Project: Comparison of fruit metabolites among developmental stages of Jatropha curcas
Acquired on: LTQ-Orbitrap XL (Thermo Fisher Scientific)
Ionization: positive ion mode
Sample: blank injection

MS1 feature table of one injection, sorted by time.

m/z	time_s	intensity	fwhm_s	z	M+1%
216.123	527	1.7e4	34	-	-
199.096	529	1.8e4	57	-	-
563.330	531	2.7e4	47	-	-
198.892	531	1.6e4	36	-	-
577.969	533	2.7e4	17	-	-
207.026	533	1.7e4	19	-	-
235.175	535	5.8e4	34	-	-
235.185	535	5.8e4	55	-	-
311.182	535	2.2e4	28	-	-
295.226	535	1.9e4	17	-	-
829.390	535	1.9e4	28	-	-
810.385	535	1.8e4	42	-	-
755.062	539	3.1e4	44	-	-
254.211	539	2.3e4	59	-	-
121.086	539	2.1e4	72	-	-
342.191	539	2.0e4	112	-	-
169.159	539	1.8e4	83	-	-
302.232	540	2.4e4	294	-	-
325.220	540	2.3e4	213	-	-
228.167	540	1.8e4	72	-	-
173.081	540	1.7e4	26	-	-
309.988	540	1.6e4	25	-	-
287.241	542	2.1e4	223	-	-
252.108	542	1.9e4	13	-	-
159.138	542	1.7e4	11	-	-
158.089	542	1.7e4	15	-	-
200.136	544	2.1e4	114	-	-
172.105	544	1.9e4	70	-	-
100.076	544	1.7e4	28	-	-
578.009	544	1.7e4	19	-	-
288.180	546	2.3e4	119	-	-
223.205	550	2.6e4	294	-	-
578.147	550	1.6e4	15	-	-
810.439	552	3.4e4	27	-	-
188.728	552	2.6e4	278	-	-
822.408	552	1.9e4	26	-	-
548.597	554	3.8e4	17	-	-
1080.551	554	2.9e4	68	-	-
179.064	554	2.4e4	200	-	-
286.201	554	1.8e4	42	-	-
235.175	556	6.0e4	42	-	-
810.449	556	2.0e4	23	-	-
216.206	556	1.9e4	23	-	-
171.034	556	1.9e4	61	-	-
578.077	556	1.8e4	25	-	-
217.143	556	1.6e4	49	-	-
309.227	556	1.6e4	13	-	-
102.013	558	5.3e4	95	-	-
180.027	558	2.0e4	97	-	-
553.929	558	1.9e4	19	-	-
285.270	558	1.9e4	10	-	-
243.159	558	1.6e4	19	-	-
195.174	559	2.8e4	131	-	-
564.602	559	2.2e4	32	-	-
207.026	559	1.6e4	15	-	-
235.188	561	4.0e4	32	-	-
578.059	561	3.2e4	29	-	-
552.354	561	2.3e4	36	-	-
282.221	561	2.2e4	63	-	-
141.127	561	2.1e4	34	-	-
127.112	561	1.7e4	32	-	-
261.185	563	2.7e4	61	-	-
178.036	563	2.4e4	95	-	-
139.112	563	1.8e4	57	-	-
316.248	563	1.8e4	27	-	-
235.190	565	2.0e4	19	-	-
270.214	565	1.8e4	93	-	-
101.096	565	1.8e4	13	-	-
179.013	567	6.7e4	253	-	-
235.186	567	6.3e4	65	-	-
222.961	567	2.0e4	59	-	-
563.933	569	5.2e4	21	-	-
269.284	569	4.8e4	46	-	-
578.045	569	2.2e4	11	-	-
173.099	569	2.1e4	148	-	-
235.075	569	2.0e4	144	-	-
199.096	571	2.1e4	15	-	-
250.956	571	1.9e4	91	-	-
256.227	571	1.8e4	29	-	-
1125.683	571	1.7e4	61	-	-
312.175	571	1.6e4	10	-	-
188.731	573	2.1e4	304	-	-
563.831	573	1.7e4	49	-	-
136.133	573	1.6e4	27	-	-
237.091	575	4.3e4	99	-	-
253.252	575	2.7e4	106	-	-
352.339	575	2.6e4	131	-	-
125.096	575	2.0e4	44	-	-
427.378	575	1.7e4	11	-	-
213.112	577	2.2e4	150	-	-
155.070	578	2.3e4	213	-	-
204.123	578	2.2e4	213	-	-
197.081	578	2.0e4	72	-	-
227.128	578	1.8e4	42	-	-
330.263	578	1.6e4	38	-	-
106.992	580	4.9e4	171	-	-
548.931	580	3.2e4	57	-	-
149.023	580	2.3e4	61	-	-
472.435	580	1.9e4	19	-	-
235.169	582	6.2e4	156	-	-
153.016	582	3.6e4	178	-	-
273.040	582	2.9e4	80	-	-
179.070	582	2.7e4	48	-	-
214.152	582	2.0e4	32	-	-
241.198	582	2.0e4	173	-	-
302.305	582	1.8e4	17	-	-
207.026	582	1.7e4	8	-	-
175.036	582	1.7e4	25	-	-
245.230	582	1.6e4	49	-	-
129.055	584	2.8e4	93	-	-
198.897	584	2.1e4	57	-	-
261.185	588	2.2e4	61	-	-
380.041	588	2.0e4	13	-	-
171.034	590	2.1e4	103	-	-
188.726	590	2.0e4	36	-	-
270.214	590	1.9e4	42	-	-
300.217	590	1.8e4	38	-	-
284.258	590	1.6e4	42	-	-
191.092	592	2.2e4	74	-	-
330.300	592	1.9e4	48	-	-
125.060	594	2.1e4	154	-	-
235.175	596	4.9e4	61	-	-
411.951	596	4.1e4	51	-	-
282.250	596	2.4e4	38	-	-
250.956	596	2.4e4	30	-	-
378.044	596	2.3e4	59	-	-
822.407	596	1.7e4	11	-	-
307.990	597	1.9e4	97	-	-
191.128	597	1.9e4	19	-	-
198.895	597	1.8e4	93	-	-
101.096	599	1.6e4	46	-	-
464.373	601	2.1e4	154	-	-
548.597	603	2.7e4	47	-	-
1080.886	603	2.3e4	36	-	-
181.101	603	2.2e4	23	-	-
577.868	603	1.8e4	25	-	-
311.182	607	1.9e4	76	-	-
214.152	607	1.8e4	57	-	-
558.585	609	2.2e4	55	-	-
215.127	609	2.1e4	285	-	-
577.985	609	1.7e4	25	-	-
309.987	611	2.5e4	25	-	-
553.929	611	2.3e4	25	-	-
563.330	611	2.0e4	34	-	-
186.112	611	1.7e4	25	-	-
230.993	611	1.6e4	110	-	-
188.739	615	1.8e4	308	-	-
139.112	616	1.8e4	17	-	-
295.226	618	2.4e4	219	-	-
238.165	618	1.9e4	25	-	-
236.113	618	1.6e4	44	-	-
123.117	620	2.3e4	105	-	-
252.108	624	2.1e4	120	-	-
231.159	626	2.1e4	17	-	-
239.164	628	2.6e4	99	-	-
293.195	628	2.0e4	29	-	-
253.179	628	1.6e4	42	-	-
203.147	630	2.1e4	111	-	-
198.897	630	1.7e4	53	-	-
151.112	632	1.7e4	36	-	-
286.201	634	1.6e4	69	-	-
309.227	635	2.2e4	101	-	-
281.081	635	2.1e4	147	-	-
564.601	637	2.1e4	57	-	-
553.929	639	2.8e4	34	-	-
296.243	639	1.9e4	10	-	-
235.191	639	1.8e4	36	-	-
179.091	639	1.8e4	25	-	-
118.086	639	1.6e4	13	-	-
227.128	641	1.8e4	51	-	-
810.389	643	2.2e4	25	-	-
552.354	643	1.9e4	59	-	-
197.081	643	1.9e4	95	-	-
243.159	643	1.9e4	25	-	-
139.112	643	1.8e4	21	-	-
577.972	643	1.7e4	21	-	-
188.745	643	1.7e4	166	-	-
198.899	643	1.7e4	30	-	-
219.174	643	1.6e4	15	-	-
235.175	645	5.4e4	46	-	-
541.614	645	4.2e4	8	-	-
111.117	645	2.8e4	238	-	-
213.112	645	2.3e4	17	-	-
178.036	645	2.1e4	44	-	-
315.308	645	1.7e4	19	-	-
181.011	647	6.0e4	345	-	-
684.202	649	2.1e4	44	-	-
578.082	649	1.6e4	21	-	-
235.185	651	6.7e4	25	-	-
380.041	651	2.9e4	34	-	-
751.068	651	2.0e4	17	-	-
472.435	651	1.7e4	21	-	-
186.120	653	2.4e4	90	-	-
198.898	653	2.0e4	59	-	-
270.206	653	1.8e4	63	-	-
548.596	654	1.8e4	40	-	-
288.180	654	1.8e4	32	-	-
307.990	654	1.7e4	32	-	-
118.068	654	1.6e4	38	-	-
121.120	656	2.3e4	29	-	-
